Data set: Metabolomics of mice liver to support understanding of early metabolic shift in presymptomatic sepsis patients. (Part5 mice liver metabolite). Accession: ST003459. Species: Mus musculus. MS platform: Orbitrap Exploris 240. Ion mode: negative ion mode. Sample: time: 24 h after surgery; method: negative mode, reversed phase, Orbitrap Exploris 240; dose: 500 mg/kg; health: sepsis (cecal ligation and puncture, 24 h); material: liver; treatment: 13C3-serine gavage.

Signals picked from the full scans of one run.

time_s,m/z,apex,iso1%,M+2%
521,458.161,1.0e5,-,-
521,310.931,9.7e4,-,-
521,448.132,7.6e4,-,-
522,540.822,2.1e5,-,-
522,189.858,6.2e4,-,-
522,375.843,6.0e4,-,-
523,440.886,6.8e4,-,-
523,275.906,6.7e4,-,-
523,238.875,3.1e5,-,-
523,123.902,2.0e5,-,-
523,238.937,1.2e5,-,-
523,524.849,1.1e5,-,-
523,123.878,9.5e4,-,-
523,223.902,8.8e4,-,-
524,114.918,9.0e4,-,-
524,219.951,7.9e4,-,-
524,247.902,7.7e4,-,-
524,226.900,7.1e4,-,-
524,191.860,5.7e4,-,-
525,148.879,3.4e5,-,-
525,243.890,1.8e5,-,-
525,129.976,9.8e4,-,-
525,297.827,7.6e4,-,-
525,473.836,7.6e4,-,-
525,212.882,5.3e4,-,-
525,162.893,5.2e4,-,-
526,388.156,1.7e5,-,-
527,615.268,2.2e5,33,-
527,761.199,1.4e5,-,-
527,186.934,5.8e4,-,-
527,628.228,5.3e4,-,-
528,913.511,3.6e5,60,44
528,421.227,3.3e5,31,-
528,559.237,3.1e5,28,21
528,579.218,2.8e5,36,-
528,693.211,2.7e5,31,33
528,541.264,2.5e5,23,68
528,913.587,2.2e5,49,-
528,265.148,1.3e5,-,-
528,203.087,1.3e5,-,-
528,549.201,1.2e5,-,-
528,469.264,1.2e5,-,-
528,687.194,1.2e5,-,-
528,557.197,1.1e5,-,-
528,390.907,1.1e5,31,-
528,229.937,1.0e5,-,-
528,569.306,1.0e5,-,-
528,709.466,9.8e4,-,-
528,185.947,9.0e4,-,-
528,293.178,8.5e4,-,-
528,647.132,8.1e4,-,-
528,615.194,7.9e4,-,-
528,716.203,7.8e4,-,-
528,561.175,7.7e4,-,-
528,572.147,7.6e4,-,-
528,669.161,7.6e4,-,-
528,555.196,7.1e4,51,-
528,935.513,6.5e4,91,-
528,805.093,6.2e4,-,-
528,530.204,5.8e4,-,-
528,737.149,5.5e4,-,-
528,574.226,5.4e4,-,-
528,174.951,5.2e4,-,-
529,912.507,3.7e5,-,-
529,923.543,2.8e5,55,-
529,537.175,2.8e5,-,-
529,859.595,2.3e5,60,51
529,410.299,2.3e5,-,-
529,456.305,2.1e5,-,-
529,496.284,2.0e5,-,-
529,501.202,2.0e5,-,-
529,609.251,1.9e5,-,-
529,91.514,1.7e5,-,-
529,110.976,1.7e5,-,-
529,560.183,1.4e5,-,-
529,565.239,1.4e5,-,-
529,737.497,1.3e5,-,-
529,598.240,1.3e5,60,-
529,523.289,1.1e5,47,-
529,494.229,9.8e4,-,-
529,102.933,8.0e4,-,-
529,611.155,7.3e4,-,-
529,114.329,6.0e4,-,-
529,649.132,5.8e4,-,-
529,593.274,5.5e4,-,-
529,152.978,5.3e4,-,-
529,538.167,2.5e5,-,-
529,624.216,1.9e5,-,-
529,559.176,1.9e5,-,-
529,527.276,1.8e5,35,-
529,725.149,1.7e5,36,49
529,539.173,1.6e5,-,-
529,455.188,1.5e5,-,-
529,647.205,1.3e5,-,-
529,703.166,1.3e5,57,67
529,620.223,1.1e5,-,-
529,715.200,1.1e5,-,-
529,300.920,9.4e4,-,-
529,692.204,9.3e4,-,-
529,313.164,9.1e4,-,-
529,677.238,8.7e4,-,-
529,683.256,8.0e4,-,-
529,501.276,7.0e4,-,-
529,755.181,6.7e4,-,-
529,442.166,6.3e4,-,-
529,203.074,6.1e4,-,-
530,403.953,1.7e5,22,-
530,569.206,1.7e5,48,-
530,393.250,1.4e5,-,-
530,255.929,1.3e5,-,-
530,118.993,1.3e5,-,-
530,793.137,8.2e4,-,-
530,544.204,7.5e4,-,-
530,101.981,6.3e4,-,-
530,573.218,5.9e4,-,-
530,248.922,5.4e4,-,-
531,446.162,2.0e5,-,-
531,394.152,1.4e5,-,-
531,377.162,1.2e5,-,-
531,445.149,1.1e5,-,-
531,349.867,5.2e4,-,-
531,436.132,1.6e5,-,-
531,472.109,7.8e4,-,-
535,223.902,8.9e4,-,-
536,544.998,1.6e5,47,-
536,530.025,1.0e5,-,-
536,98.939,1.0e5,-,-
536,219.951,9.5e4,-,-
536,396.146,9.1e4,-,-
536,205.883,5.7e4,-,-
536,83.931,5.4e4,-,-
537,379.156,2.8e5,24,-
537,447.144,1.2e5,-,-
537,525.087,8.7e4,-,-
538,457.099,9.6e4,-,-
538,661.063,6.6e4,-,-
538,190.934,5.9e4,-,-
539,462.878,9.5e4,-,-
539,102.933,8.2e4,-,-
539,593.075,7.0e4,-,-
541,200.859,2.0e5,-,-
541,132.923,1.2e5,-,-
542,219.845,5.6e4,-,-
543,408.101,1.8e5,-,-
543,418.130,1.7e5,-,-
543,398.072,9.9e4,-,-
543,102.933,8.1e4,-,-
543,421.188,7.6e4,-,-
543,410.098,7.3e4,-,-
543,489.175,6.9e4,-,-
543,400.069,6.2e4,-,-
543,431.107,6.2e4,-,-
543,438.178,5.6e4,-,-
543,411.881,5.6e4,-,-
544,495.116,2.0e5,25,45
544,482.138,1.2e5,-,-
544,444.165,5.4e4,-,-
545,459.139,2.2e5,28,-
545,514.148,1.5e5,-,-
545,455.188,8.3e4,-,-
545,383.221,7.1e4,-,-
545,738.022,5.8e4,-,-
545,550.126,5.6e4,-,-
545,476.103,5.3e4,-,-
545,593.099,5.2e4,-,-
545,434.137,5.2e4,-,-
546,134.895,9.6e4,-,-
548,443.332,2.0e5,32,-
548,532.220,1.0e5,-,-
548,542.249,8.6e4,-,-
550,489.214,1.9e5,-,-
550,557.202,1.5e5,19,-
550,506.204,1.3e5,-,-
550,102.933,8.1e4,-,-
550,567.157,7.2e4,-,-
550,206.855,6.0e4,-,-
551,754.739,5.5e4,-,-
552,416.150,5.3e4,-,-
552,384.874,5.8e4,-,-
554,200.859,1.1e5,-,-
555,102.934,7.8e4,-,-
555,490.132,5.3e4,-,-
555,408.101,3.2e5,21,26
555,373.204,1.7e5,-,-
555,709.991,1.6e5,40,29
555,520.162,1.2e5,-,-
555,421.078,1.2e5,-,-
555,699.962,1.1e5,-,-
555,510.133,8.8e4,-,-
555,480.103,8.1e4,-,-
555,431.107,7.0e4,-,-
555,564.061,6.2e4,-,-
555,447.093,5.2e4,-,-
556,418.130,1.1e5,-,-
557,515.823,2.7e5,-,-
557,338.874,2.3e5,-,-
557,500.785,1.8e5,-,-
557,350.858,1.1e5,-,-
557,498.785,1.1e5,-,-
557,597.790,5.2e4,-,-
